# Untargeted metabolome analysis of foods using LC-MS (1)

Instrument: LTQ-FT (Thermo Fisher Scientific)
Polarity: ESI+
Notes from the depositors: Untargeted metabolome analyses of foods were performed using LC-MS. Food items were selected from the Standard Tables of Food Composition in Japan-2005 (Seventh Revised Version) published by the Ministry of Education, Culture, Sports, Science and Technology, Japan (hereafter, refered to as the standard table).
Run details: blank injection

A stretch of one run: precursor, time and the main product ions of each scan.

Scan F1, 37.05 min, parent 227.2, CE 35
strong (>30%): 209.2
weak (<5%): 100.0 117.1 167.1

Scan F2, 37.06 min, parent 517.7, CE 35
strong (>30%): 283.6 384.4 438.3 451.0 476.7
medium (5-30%): 306.8 481.0

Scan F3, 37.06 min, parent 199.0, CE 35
strong (>30%): 82.9 84.2 95.0 121.0 158.0
medium (5-30%): 70.0 83.6 93.1 97.0 107.2 111.2 127.1 128.1 139.1

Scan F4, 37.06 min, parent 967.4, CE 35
strong (>30%): 335.5 521.7 593.9 798.1 841.5 935.6

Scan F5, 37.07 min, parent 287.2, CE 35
strong (>30%): 246.1 269.1
medium (5-30%): 105.2 175.0 188.9 195.2 199.1 200.6 205.6 209.3 222.5 225.1 231.2 264.2

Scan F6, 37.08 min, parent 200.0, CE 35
strong (>30%): 159.0
medium (5-30%): 157.0
weak (<5%): 181.3

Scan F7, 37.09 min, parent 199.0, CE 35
strong (>30%): 70.9 94.0 95.1 98.1 125.1 139.3 158.0 181.1
medium (5-30%): 67.2 81.9 101.1 106.8 165.5 182.1

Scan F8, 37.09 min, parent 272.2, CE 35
strong (>30%): 227.1 254.1 255.1
medium (5-30%): 123.3 186.9 230.8 242.2 245.9 258.9

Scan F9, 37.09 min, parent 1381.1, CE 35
strong (>30%): 668.9 828.2 858.4

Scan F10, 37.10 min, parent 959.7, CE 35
strong (>30%): 801.5 923.9

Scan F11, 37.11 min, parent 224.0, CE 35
strong (>30%): 182.9 207.2
medium (5-30%): 177.9
weak (<5%): 175.1 180.8 201.3 206.2 224.0

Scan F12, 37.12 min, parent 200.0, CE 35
strong (>30%): 158.9
medium (5-30%): 182.0
weak (<5%): 82.9 140.1 157.9 176.9

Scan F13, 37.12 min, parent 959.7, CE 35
strong (>30%): 719.1 752.5 950.2
medium (5-30%): 436.9

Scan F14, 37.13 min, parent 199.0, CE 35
strong (>30%): 157.9
medium (5-30%): 66.6 82.9 84.0 96.8 100.0 155.2 164.5 180.3 181.2
weak (<5%): 81.0 86.1

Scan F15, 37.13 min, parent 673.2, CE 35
strong (>30%): 543.4 548.0 601.8 641.7
medium (5-30%): 386.1 415.0 521.0 616.1 655.7

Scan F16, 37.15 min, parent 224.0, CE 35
strong (>30%): 182.9
medium (5-30%): 152.8 181.7 199.0 207.2 207.9
weak (<5%): 177.8

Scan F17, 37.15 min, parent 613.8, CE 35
strong (>30%): 572.0 590.0
medium (5-30%): 279.2 321.3 437.1 575.3 576.9 597.0

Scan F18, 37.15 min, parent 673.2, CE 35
strong (>30%): 238.6 475.7 524.1 587.5

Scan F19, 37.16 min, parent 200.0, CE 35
strong (>30%): 158.9
medium (5-30%): 121.1 181.5
weak (<5%): 112.0 122.0 140.2

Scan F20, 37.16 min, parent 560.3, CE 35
strong (>30%): 471.2 477.4 543.5 551.7
medium (5-30%): 299.8 461.3 469.9 482.3 490.8 524.3 530.6

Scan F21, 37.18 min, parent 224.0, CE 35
strong (>30%): 182.9 207.0
medium (5-30%): 193.2 200.8
weak (<5%): 96.7 137.0

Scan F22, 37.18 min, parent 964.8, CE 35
strong (>30%): 954.5
medium (5-30%): 718.6

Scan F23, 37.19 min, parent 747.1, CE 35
strong (>30%): 227.3 411.3 531.5 694.3

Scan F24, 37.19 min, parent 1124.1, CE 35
strong (>30%): 548.8
medium (5-30%): 706.1 992.3

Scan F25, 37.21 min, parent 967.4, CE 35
strong (>30%): 948.8
medium (5-30%): 801.3

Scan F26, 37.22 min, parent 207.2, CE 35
strong (>30%): 132.9 151.0
medium (5-30%): 118.9 145.0 178.8 186.2
weak (<5%): 89.1 107.1 149.3 161.3 165.8 171.3 183.6 189.0

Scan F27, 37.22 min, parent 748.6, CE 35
strong (>30%): 727.7 730.4
medium (5-30%): 562.1 622.8 629.8 725.6 731.4

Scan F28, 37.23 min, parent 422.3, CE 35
strong (>30%): 391.1
medium (5-30%): 239.2 378.8 386.7 395.8 402.3 403.8 405.3 422.2
weak (<5%): 257.4 379.9 385.8 400.2

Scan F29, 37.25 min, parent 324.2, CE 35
strong (>30%): 268.2
weak (<5%): 212.1 278.9 283.0 288.9

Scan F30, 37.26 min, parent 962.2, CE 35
strong (>30%): 307.1 836.7 919.1 944.5
medium (5-30%): 766.2 892.3

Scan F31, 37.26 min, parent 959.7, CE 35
strong (>30%): 896.1 959.5

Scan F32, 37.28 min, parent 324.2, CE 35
strong (>30%): 268.2
weak (<5%): 212.1

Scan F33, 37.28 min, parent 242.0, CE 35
strong (>30%): 200.9
medium (5-30%): 224.1
weak (<5%): 56.1 114.0 118.9 138.0 146.0 149.0 182.0 197.1 210.0 214.0 218.9 227.3

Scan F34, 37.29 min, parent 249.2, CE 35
strong (>30%): 172.9
medium (5-30%): 114.8 116.8 175.0 231.2 237.7
weak (<5%): 100.7 176.2 191.1 193.1 202.9 204.7 208.0 221.1

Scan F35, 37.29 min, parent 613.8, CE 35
strong (>30%): 291.5 560.6 585.2 592.9 595.1 604.2
medium (5-30%): 335.5 355.9 425.3 477.9 479.3 567.0 572.4 593.8

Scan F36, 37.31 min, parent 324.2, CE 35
strong (>30%): 268.1
weak (<5%): 212.1

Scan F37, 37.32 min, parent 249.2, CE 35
strong (>30%): 114.8 173.0
medium (5-30%): 100.7 116.9 172.4 220.9 231.0
weak (<5%): 132.9 159.0 164.8 175.0 179.0 203.0 228.5

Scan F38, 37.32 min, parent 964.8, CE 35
strong (>30%): 850.6

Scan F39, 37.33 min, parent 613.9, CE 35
strong (>30%): 468.9 592.4 597.4

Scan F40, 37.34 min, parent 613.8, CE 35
strong (>30%): 415.5 485.2 536.6 596.2

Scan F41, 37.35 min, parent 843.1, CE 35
strong (>30%): 737.2 772.4 801.9

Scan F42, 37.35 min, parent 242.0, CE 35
strong (>30%): 201.0
medium (5-30%): 218.9 223.3 224.4 225.1
weak (<5%): 165.0 166.9 172.6 210.1

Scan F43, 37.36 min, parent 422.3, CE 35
strong (>30%): 390.9
medium (5-30%): 373.4 375.7 387.3 402.1 404.3
weak (<5%): 259.6 300.6 316.9 381.2 391.5 405.0

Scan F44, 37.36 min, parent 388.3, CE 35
strong (>30%): 371.2
medium (5-30%): 352.0 353.3 370.1 375.0
weak (<5%): 341.5 346.9

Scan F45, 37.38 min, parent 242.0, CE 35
strong (>30%): 200.9
weak (<5%): 213.9

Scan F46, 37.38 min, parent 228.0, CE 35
strong (>30%): 186.9
weak (<5%): 69.3 193.6 197.5 209.2 215.6

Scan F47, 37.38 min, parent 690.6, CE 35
strong (>30%): 548.7 634.8 679.2 690.6
medium (5-30%): 588.8 667.3

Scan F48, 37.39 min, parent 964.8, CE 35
strong (>30%): 538.4

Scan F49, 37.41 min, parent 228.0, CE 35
strong (>30%): 186.9
medium (5-30%): 209.3
weak (<5%): 135.1 191.1 192.0 210.1 211.1

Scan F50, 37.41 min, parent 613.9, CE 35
strong (>30%): 437.2 552.9 575.0 588.1
medium (5-30%): 596.1

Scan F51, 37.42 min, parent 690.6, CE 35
strong (>30%): 486.5 654.9 668.9
medium (5-30%): 599.2

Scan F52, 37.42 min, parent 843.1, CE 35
strong (>30%): 510.7 783.1 827.5
medium (5-30%): 751.1 812.7 834.9

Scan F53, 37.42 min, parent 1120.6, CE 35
strong (>30%): 368.8

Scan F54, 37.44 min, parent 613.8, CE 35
strong (>30%): 477.3 585.7 595.4 596.2 605.6
medium (5-30%): 500.2

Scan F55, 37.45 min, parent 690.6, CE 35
strong (>30%): 322.2 644.0 654.4 672.6

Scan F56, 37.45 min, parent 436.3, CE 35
strong (>30%): 391.0
medium (5-30%): 319.4 417.2 428.2
weak (<5%): 426.7

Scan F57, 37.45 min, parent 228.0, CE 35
strong (>30%): 186.9 209.2
medium (5-30%): 191.2 192.2 207.1 210.2
weak (<5%): 116.2 122.9 171.8 175.2 200.1

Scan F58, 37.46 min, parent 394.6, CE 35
strong (>30%): 382.9 385.9

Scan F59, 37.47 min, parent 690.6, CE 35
strong (>30%): 293.3 436.7 552.2 636.6 645.7 690.7
medium (5-30%): 327.9 649.5

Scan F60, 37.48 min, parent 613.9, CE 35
strong (>30%): 476.9 596.3

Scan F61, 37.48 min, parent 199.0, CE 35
strong (>30%): 93.0 158.1
medium (5-30%): 82.9 96.1 97.1 100.5 114.0 129.2 135.0 136.0 155.1 156.1 163.2 163.9

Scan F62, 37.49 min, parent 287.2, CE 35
strong (>30%): 175.0 199.1 241.1 246.0 251.2 266.9 268.9
medium (5-30%): 193.5 269.9

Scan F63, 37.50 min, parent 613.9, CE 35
strong (>30%): 518.3 552.0 552.6 553.5 577.8 595.0 596.5
medium (5-30%): 194.1 259.1 353.8 356.1 381.9

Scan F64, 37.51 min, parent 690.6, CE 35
strong (>30%): 252.9 662.7
medium (5-30%): 648.8

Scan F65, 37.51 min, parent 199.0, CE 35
strong (>30%): 99.8 106.7 110.7 158.0 180.9
medium (5-30%): 82.9 97.1 98.2 122.1 128.2 135.0 136.2 156.1 180.2

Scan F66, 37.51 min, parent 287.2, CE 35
strong (>30%): 183.0 187.2 224.9 245.8 251.2 269.2
medium (5-30%): 163.2 176.9 188.8 205.1 226.9 227.9 244.7 271.6

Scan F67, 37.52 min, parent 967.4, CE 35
strong (>30%): 375.8 626.2 885.1 950.0

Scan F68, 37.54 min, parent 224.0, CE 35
strong (>30%): 183.0 207.2
medium (5-30%): 179.9
weak (<5%): 139.8 168.1 177.9 179.3 193.2 195.9 198.9 200.9 204.0 206.5

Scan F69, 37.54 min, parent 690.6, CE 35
strong (>30%): 649.0 681.7
medium (5-30%): 654.1

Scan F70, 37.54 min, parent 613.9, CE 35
strong (>30%): 547.6 578.9 595.5

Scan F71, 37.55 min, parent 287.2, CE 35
strong (>30%): 222.9 225.0 269.3
medium (5-30%): 125.1 156.9 164.9 188.7 198.9 227.0 241.0 246.0 268.6 278.1

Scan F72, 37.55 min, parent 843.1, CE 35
strong (>30%): 781.8
medium (5-30%): 306.5 344.3 353.3 638.3

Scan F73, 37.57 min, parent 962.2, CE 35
strong (>30%): 904.5 924.2
medium (5-30%): 365.0

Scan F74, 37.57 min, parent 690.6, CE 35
strong (>30%): 583.1
medium (5-30%): 637.8

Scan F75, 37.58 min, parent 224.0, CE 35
strong (>30%): 182.9 207.1
medium (5-30%): 193.2 200.8 206.1
weak (<5%): 139.8 146.1 151.9 156.1 165.1 177.1 178.1 180.1 188.1

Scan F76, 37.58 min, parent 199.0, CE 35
strong (>30%): 69.0 96.9 98.0 107.2 115.2 139.0 141.1 157.9 181.0
medium (5-30%): 135.3 152.7 163.1 170.9 186.1

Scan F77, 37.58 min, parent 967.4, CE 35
strong (>30%): 427.5 957.2 967.5

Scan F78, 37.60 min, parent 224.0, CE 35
strong (>30%): 182.9 206.9
medium (5-30%): 208.0

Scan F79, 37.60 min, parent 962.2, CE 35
strong (>30%): 932.1
medium (5-30%): 458.0 515.5 737.2 915.2 945.0

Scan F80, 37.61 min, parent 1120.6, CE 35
strong (>30%): 579.0 790.1 989.9
medium (5-30%): 821.0 890.5

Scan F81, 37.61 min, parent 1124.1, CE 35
strong (>30%): 991.9

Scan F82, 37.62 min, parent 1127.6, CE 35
strong (>30%): 899.3 1118.4
medium (5-30%): 400.9 697.7

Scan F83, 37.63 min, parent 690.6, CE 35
strong (>30%): 383.4 643.6

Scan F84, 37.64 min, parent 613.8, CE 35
strong (>30%): 595.5 605.3
medium (5-30%): 325.1 345.7 369.3 372.6 440.7 482.7 484.2 568.2 582.8 583.8 593.7 594.7

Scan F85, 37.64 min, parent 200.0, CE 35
strong (>30%): 158.9
medium (5-30%): 181.8
weak (<5%): 68.4 69.7 83.0 84.1 95.2 96.8 98.1 129.0 176.3 176.9 183.9 199.9

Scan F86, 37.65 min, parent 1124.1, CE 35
strong (>30%): 709.8 992.3

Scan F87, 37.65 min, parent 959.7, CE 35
strong (>30%): 467.7

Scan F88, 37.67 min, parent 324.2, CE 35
strong (>30%): 268.2
weak (<5%): 212.1

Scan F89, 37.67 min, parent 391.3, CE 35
strong (>30%): 149.0 150.1 166.9 261.2 279.0 280.0 357.2
medium (5-30%): 168.1 275.3 329.0 343.2 356.3 374.2 383.3

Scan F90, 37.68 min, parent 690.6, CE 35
strong (>30%): 625.0

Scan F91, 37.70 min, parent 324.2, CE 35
strong (>30%): 268.2
weak (<5%): 212.1
